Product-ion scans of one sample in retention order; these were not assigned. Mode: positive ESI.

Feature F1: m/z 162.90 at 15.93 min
91.030 4
97.113 6
105.034 40
124.111 5
130.930 5
162.900 100

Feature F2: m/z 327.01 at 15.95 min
64.950 3
98.985 100
136.159 3
157.109 4
164.873 4
174.993 62
251.001 22
256.899 4

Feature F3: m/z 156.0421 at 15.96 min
52.911 1
74.097 11
95.061 1
130.064 10
156.043 100

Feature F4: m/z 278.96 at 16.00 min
57.071 5
71.087 3
118.125 3
149.024 100
150.027 3
167.034 10
201.192 2
256.003 3

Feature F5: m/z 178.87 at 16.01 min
88.022 13
91.883 1
178.874 100

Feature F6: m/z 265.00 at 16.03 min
62.999 3
100.872 3
223.977 35
241.988 100
244.913 3
256.004 27

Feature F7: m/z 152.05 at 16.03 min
58.066 18
59.074 21
84.933 2
122.955 2
138.104 2
152.048 100

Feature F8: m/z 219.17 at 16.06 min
51.040 6
136.941 100
144.928 11
203.143 10

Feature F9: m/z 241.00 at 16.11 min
186.791 11
213.993 100
223.978 41
232.004 58

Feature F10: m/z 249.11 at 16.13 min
128.048 3
160.968 89
161.097 8
231.099 7
249.109 100

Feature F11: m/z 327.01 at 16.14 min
98.985 100
174.993 68
251.002 21

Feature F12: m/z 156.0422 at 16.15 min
74.097 8
82.045 5
110.072 20
130.064 7
156.043 100

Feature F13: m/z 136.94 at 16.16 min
70.080 71
84.973 76
96.046 100

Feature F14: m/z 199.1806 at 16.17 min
69.071 10
74.097 100
83.086 2
100.076 31
111.117 8
117.103 2
175.986 14
199.181 82

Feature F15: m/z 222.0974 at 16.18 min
74.061 3
98.976 2
103.040 3
116.986 3
134.997 3
158.013 5
158.082 11
176.092 48
186.076 9
222.098 100

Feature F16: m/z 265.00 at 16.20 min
223.978 34
241.988 100
256.004 34

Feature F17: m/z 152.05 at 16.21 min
58.066 15
59.074 18
68.903 1
101.104 1
134.060 2
152.048 100

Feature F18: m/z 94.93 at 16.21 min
54.035 10
67.055 10
68.050 18
94.930 100

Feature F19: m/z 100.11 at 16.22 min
55.055 36
56.966 10
58.030 3
59.061 100
60.045 3
69.035 5
71.953 4
83.086 82
100.113 19

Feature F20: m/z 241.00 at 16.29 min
140.133 7
212.868 7
213.993 100
223.977 42
232.003 51

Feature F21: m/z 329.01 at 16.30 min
51.985 3
78.088 2
98.985 100
139.024 3
171.130 3
174.993 33
176.989 11
251.001 4
252.997 11

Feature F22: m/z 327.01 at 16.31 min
59.895 3
88.077 3
94.043 2
98.985 100
146.051 3
174.993 76
251.001 20

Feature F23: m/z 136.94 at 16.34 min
120.959 100

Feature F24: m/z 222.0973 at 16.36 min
74.061 2
82.006 2
98.976 1
103.040 3
116.987 2
120.066 2
158.082 9
176.092 47
186.077 14
222.098 100

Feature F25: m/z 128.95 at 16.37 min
55.055 44
62.983 100
83.086 58
92.009 42
112.077 53

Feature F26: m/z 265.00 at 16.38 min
223.977 43
241.988 100
256.004 29

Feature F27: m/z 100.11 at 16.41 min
55.055 29
56.966 9
59.061 100
60.046 3
71.953 2
83.086 57
100.113 15

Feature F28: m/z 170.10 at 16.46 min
72.045 32
83.087 3
89.072 60
92.050 2
93.058 2
152.071 2
170.097 100

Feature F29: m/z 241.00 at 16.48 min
78.046 6
78.939 7
129.016 7
213.993 100
217.198 7
223.976 50
232.005 72

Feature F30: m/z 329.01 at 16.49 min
55.047 2
98.985 100
174.993 43
176.990 16
181.005 2
212.870 3
251.001 5
252.999 15
329.006 3

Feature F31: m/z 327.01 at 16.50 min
98.985 100
141.166 3
174.993 56
251.001 19
260.760 3
279.270 3
297.146 3
306.094 3

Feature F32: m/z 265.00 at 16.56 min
223.978 43
241.988 100
256.004 27

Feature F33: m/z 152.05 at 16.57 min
53.935 1
58.066 14
59.074 18
134.060 2
152.048 100

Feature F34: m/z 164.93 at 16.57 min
62.983 6
119.020 31
124.025 7
137.030 5
142.036 100
143.923 4
160.046 26
164.931 82

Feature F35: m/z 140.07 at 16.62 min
56.966 3
71.953 2
74.097 44
98.976 55
114.089 3
116.987 54
134.997 45
140.069 100

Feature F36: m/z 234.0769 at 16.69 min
112.074 21
128.954 100
144.993 75
193.132 4
234.078 89

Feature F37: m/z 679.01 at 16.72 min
104.993 13
128.954 2
186.996 50
268.999 100
270.002 3
351.003 8
433.006 25
515.009 34
516.011 3
597.010 2

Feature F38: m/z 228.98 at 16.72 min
62.983 8
64.978 100
104.993 41

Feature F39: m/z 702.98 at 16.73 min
104.993 6
128.954 94
186.996 6
268.999 5
292.961 100
374.964 25
456.968 18
538.970 23
620.971 11

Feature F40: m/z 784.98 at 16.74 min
104.993 5
128.954 71
186.996 7
268.999 7
292.961 100
374.965 26
456.967 19
538.970 15
620.976 14
702.982 6

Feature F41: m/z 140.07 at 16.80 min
56.966 1
74.097 45
98.976 18
114.090 4
116.986 18
134.997 16
140.069 100

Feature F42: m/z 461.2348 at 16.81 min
320.160 17
379.233 100
380.238 8
461.236 16

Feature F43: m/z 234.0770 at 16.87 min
112.074 23
128.954 34
144.994 88
179.108 4
193.131 4
198.954 2
234.078 100

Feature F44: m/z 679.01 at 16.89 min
104.993 16
186.996 45
268.999 100
270.002 3
351.003 7
433.006 24
515.010 38
597.012 2

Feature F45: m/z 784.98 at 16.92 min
128.954 34
186.996 4
268.999 7
292.960 100
374.964 33
456.967 30
538.971 30
620.974 37
702.977 35
784.982 26

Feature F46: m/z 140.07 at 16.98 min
56.966 2
74.097 42
98.976 16
114.090 5
116.987 20
134.997 14
140.069 100

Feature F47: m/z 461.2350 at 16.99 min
320.159 17
379.233 100
380.236 10
461.236 16

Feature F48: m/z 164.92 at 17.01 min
62.983 11
119.020 9
142.036 25
160.046 3
164.921 100

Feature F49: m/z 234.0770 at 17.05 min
88.022 2
112.074 27
128.954 68
144.993 94
193.132 4
220.247 2
234.078 100

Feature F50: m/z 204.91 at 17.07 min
57.071 6
62.983 4
116.054 4
149.024 56
164.921 100

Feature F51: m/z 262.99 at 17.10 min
104.993 100
105.997 3
130.050 2
142.939 14
164.921 28
180.895 13
204.913 3
212.871 3
221.163 2
262.987 23

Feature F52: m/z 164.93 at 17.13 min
62.983 10
63.012 5
92.931 4
119.019 32
137.030 7
142.035 100
160.045 11

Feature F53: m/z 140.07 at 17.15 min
56.966 2
71.953 2
72.019 1
74.097 43
75.101 1
98.976 32
114.090 6
116.987 31
134.997 28
140.069 100

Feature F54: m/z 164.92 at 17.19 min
62.983 7
85.970 1
101.009 2
119.020 10
124.025 1
137.030 6
142.035 32
160.046 7
164.921 100

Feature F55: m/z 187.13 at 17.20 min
83.086 4
88.022 26
104.993 100
105.997 2
187.127 31

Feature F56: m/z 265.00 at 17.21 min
164.920 2
204.914 2
223.978 46
241.988 100
256.004 25

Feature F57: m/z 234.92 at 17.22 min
128.954 100
144.994 13
179.107 2
193.131 3

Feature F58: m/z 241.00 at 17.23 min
213.993 100
223.978 40
227.079 8
232.004 62

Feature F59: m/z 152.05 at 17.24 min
51.791 2
55.804 2
58.066 15
59.074 20
62.630 1
87.457 1
115.498 2
146.785 2
152.048 100

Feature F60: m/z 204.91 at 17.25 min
57.071 13
62.983 2
116.053 7
149.024 100
150.028 2
164.921 83
204.914 11

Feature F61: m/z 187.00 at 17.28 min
83.086 13
88.022 91
104.993 100
105.049 6
128.954 2
130.939 6
142.069 2
163.019 7
181.029 8

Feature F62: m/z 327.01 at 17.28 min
98.985 100
128.954 3
144.928 11
159.008 2
164.921 3
174.809 3
174.993 46
199.761 2
251.000 16
264.224 3

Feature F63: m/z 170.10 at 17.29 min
60.972 2
72.045 25
83.086 3
89.072 60
92.050 2
93.058 2
117.025 2
128.954 3
152.071 2
170.097 100

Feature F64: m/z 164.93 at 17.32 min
62.983 17
119.020 37
122.892 4
124.025 8
133.119 4
137.031 7
142.035 100
160.047 14
164.931 85

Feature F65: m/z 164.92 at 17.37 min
62.983 9
69.953 3
101.009 5
119.020 34
124.025 4
137.030 6
142.036 100
143.037 5
160.046 21
164.921 74

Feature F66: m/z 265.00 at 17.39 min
223.978 41
241.988 100
256.004 32

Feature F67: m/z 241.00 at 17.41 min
66.917 4
85.963 6
213.993 100
223.978 54
232.004 63

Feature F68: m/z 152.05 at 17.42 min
58.066 14
59.074 17
89.060 1
122.165 1
134.061 2
152.048 100

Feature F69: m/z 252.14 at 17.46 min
59.050 6
60.068 3
98.985 100
104.108 36
132.103 3
162.965 6
176.990 4
223.978 13
241.989 36

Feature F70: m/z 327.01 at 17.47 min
98.985 100
144.929 3
174.993 42
212.862 3
251.001 12
251.043 2
257.844 2

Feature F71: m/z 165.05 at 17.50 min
62.983 16
119.020 31
124.025 5
137.031 6
142.035 100
143.037 6
160.046 20

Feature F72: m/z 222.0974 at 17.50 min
98.976 2
103.040 4
120.066 4
134.997 3
158.082 11
176.092 52
186.077 8
198.987 2
203.100 2
222.098 100

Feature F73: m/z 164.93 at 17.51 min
62.983 16
101.008 4
119.020 29
124.025 5
137.030 6
142.035 100
160.046 19
164.932 79

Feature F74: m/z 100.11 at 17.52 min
55.055 22
56.966 12
58.030 2
59.061 100
60.045 3
71.953 4
83.086 74
100.113 21

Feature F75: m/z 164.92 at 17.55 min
62.983 18
101.009 5
119.019 35
124.025 8
137.030 8
142.035 100
160.046 21
164.920 21

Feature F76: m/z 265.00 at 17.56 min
196.968 3
223.978 42
241.988 100
256.004 32

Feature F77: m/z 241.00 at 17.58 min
60.973 5
105.144 5
213.993 100
223.978 41
232.004 75
232.026 9

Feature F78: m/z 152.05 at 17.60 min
58.066 13
59.074 18
87.054 1
107.085 1
129.126 1
134.060 2
152.048 100

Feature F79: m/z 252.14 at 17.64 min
59.050 5
69.035 5
70.898 4
93.890 4
98.985 100
104.108 41
223.977 10
225.798 5
237.813 5
241.988 35

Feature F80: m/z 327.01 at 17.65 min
90.916 2
98.108 2
98.985 100
116.129 2
128.954 3
144.928 3
174.993 49
205.952 3
230.857 2
251.002 16

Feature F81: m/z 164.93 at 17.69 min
62.983 13
91.054 4
101.010 4
102.056 4
119.019 33
137.030 14
142.036 100
143.037 6
160.046 15
164.932 85

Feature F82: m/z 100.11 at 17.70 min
55.055 37
56.966 6
59.061 100
60.045 5
71.953 6
72.082 3
83.086 85
84.090 5
100.113 24

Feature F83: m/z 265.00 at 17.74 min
223.978 41
237.993 3
241.988 100
256.004 34

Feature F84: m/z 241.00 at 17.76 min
56.029 5
62.983 11
196.981 6
213.993 100
223.978 73
227.102 8
232.004 83

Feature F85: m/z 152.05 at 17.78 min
58.046 1
58.066 11
59.074 19
152.048 100

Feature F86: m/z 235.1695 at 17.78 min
54.062 2
57.071 4
66.964 2
128.954 21
144.994 12
153.033 2
179.107 6
235.170 100

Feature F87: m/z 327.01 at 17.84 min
90.917 2
98.985 100
144.123 2
144.928 3
174.993 48
247.181 2
251.001 18

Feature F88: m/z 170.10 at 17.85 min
72.046 26
83.086 3
89.072 67
92.050 2
111.118 2
170.097 100

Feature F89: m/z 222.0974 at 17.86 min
74.061 2
103.040 8
116.987 2
120.066 2
158.082 10
176.092 61
177.096 3
186.077 9
198.987 2
222.098 100

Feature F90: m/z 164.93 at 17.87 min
62.983 9
91.055 4
101.009 6
119.020 39
124.025 5
137.030 7
142.035 100
143.037 6
160.046 21
164.931 86

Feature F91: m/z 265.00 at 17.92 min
196.967 3
223.978 40
237.994 2
241.988 100
256.004 32

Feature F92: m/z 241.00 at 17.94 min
62.983 19
91.999 5
160.996 6
171.003 7
171.124 5
183.031 5
196.982 12
213.993 100
223.978 57
232.004 70

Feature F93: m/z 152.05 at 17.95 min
58.066 13
59.074 20
72.935 1
89.060 1
134.060 2
152.048 100

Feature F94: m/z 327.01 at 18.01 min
98.985 100
174.993 45
251.001 18

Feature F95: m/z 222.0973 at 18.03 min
98.976 2
103.040 6
120.066 2
132.066 2
158.013 4
158.082 8
176.092 50
186.076 13
198.986 3
222.098 100

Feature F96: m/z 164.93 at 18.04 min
62.983 7
119.020 35
124.025 8
137.030 5
142.035 100
154.082 3
160.046 21
164.931 77

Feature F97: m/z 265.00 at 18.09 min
196.967 3
223.977 41
241.988 100
256.004 32

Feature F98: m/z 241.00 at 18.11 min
60.045 5
62.983 7
65.910 4
66.962 4
147.043 4
150.859 5
203.762 5
213.993 100
223.978 55
232.004 60

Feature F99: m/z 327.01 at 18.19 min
98.985 100
167.872 2
174.993 40
251.000 18

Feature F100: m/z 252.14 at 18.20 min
59.050 6
69.035 4
98.985 100
104.108 48
132.102 4
162.965 10
174.993 5
223.978 30
231.848 4
241.989 52

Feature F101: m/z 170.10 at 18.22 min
72.045 30
83.087 4
89.072 59
92.051 2
93.058 2
125.108 1
127.066 1
154.194 1
170.097 100

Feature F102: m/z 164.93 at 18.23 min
62.983 11
101.010 4
119.020 34
124.025 6
137.030 7
142.035 100
160.046 17
164.931 97

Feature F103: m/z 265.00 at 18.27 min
223.978 45
241.988 100
256.004 29

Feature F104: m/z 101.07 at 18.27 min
55.055 13
58.066 3
59.061 100
60.045 4
72.082 2
74.061 6
74.097 9
83.087 26
84.090 6
101.072 3

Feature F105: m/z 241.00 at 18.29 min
57.060 4
62.983 4
79.973 6
212.859 6
213.993 100
223.978 62
232.004 54

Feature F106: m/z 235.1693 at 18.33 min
57.071 3
128.954 14
144.994 5
156.124 2
179.107 4
235.170 100

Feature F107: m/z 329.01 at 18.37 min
88.077 3
98.985 100
174.993 32
176.990 16
215.147 3
251.001 6
252.998 14
309.937 3

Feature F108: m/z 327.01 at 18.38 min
67.013 2
89.934 3
98.985 100
174.993 50
213.920 3
251.000 17

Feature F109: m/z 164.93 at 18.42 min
62.983 8
101.009 7
105.132 4
119.020 34
124.025 6
137.030 8
142.035 100
143.036 4
160.046 18
164.931 90

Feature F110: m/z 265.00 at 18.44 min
223.977 42
241.988 100
256.004 32

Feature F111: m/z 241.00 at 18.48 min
60.045 4
62.014 4
114.878 5
212.868 5
213.993 100
223.978 63
229.895 4
232.004 63

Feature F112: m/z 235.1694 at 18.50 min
57.071 2
128.954 19
136.070 3
144.994 4
179.107 5
235.170 100

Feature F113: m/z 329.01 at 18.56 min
72.881 2
88.077 3
98.985 100
174.993 34
176.990 12
251.000 5
252.998 11
257.030 2
271.254 2
313.706 2

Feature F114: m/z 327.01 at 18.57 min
98.985 100
174.993 51
251.001 14
252.006 3
313.093 3

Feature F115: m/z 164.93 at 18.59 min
62.983 8
91.055 3
101.009 5
108.903 3
119.019 35
124.025 4
137.030 5
142.036 94
160.046 19
164.931 100

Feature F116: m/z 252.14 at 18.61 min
59.050 7
69.035 5
81.080 4
98.985 100
104.108 41
132.102 6
174.992 4
223.978 22
241.988 60

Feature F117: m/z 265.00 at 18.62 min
223.977 40
241.988 100
256.004 28

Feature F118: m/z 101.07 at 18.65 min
55.055 18
56.050 2
58.066 3
59.061 100
60.045 5
74.061 4
74.097 9
83.086 24
101.072 7

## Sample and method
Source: Rhodospirillales_bacterium
Acquired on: Q Exactive
Preparation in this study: Spent medium analysed by LC-MS/MS on a Q Exactive in positive mode.
Sample: method: Q Exactive, positive mode, LC-MS/MS; treatment: bacterial isolate incubation in plant exudates; material: spent medium; strain: URHD0017
Dataset: Avena isolates exudates uptake
Keywords: Avena, isolates, exudates, uptake
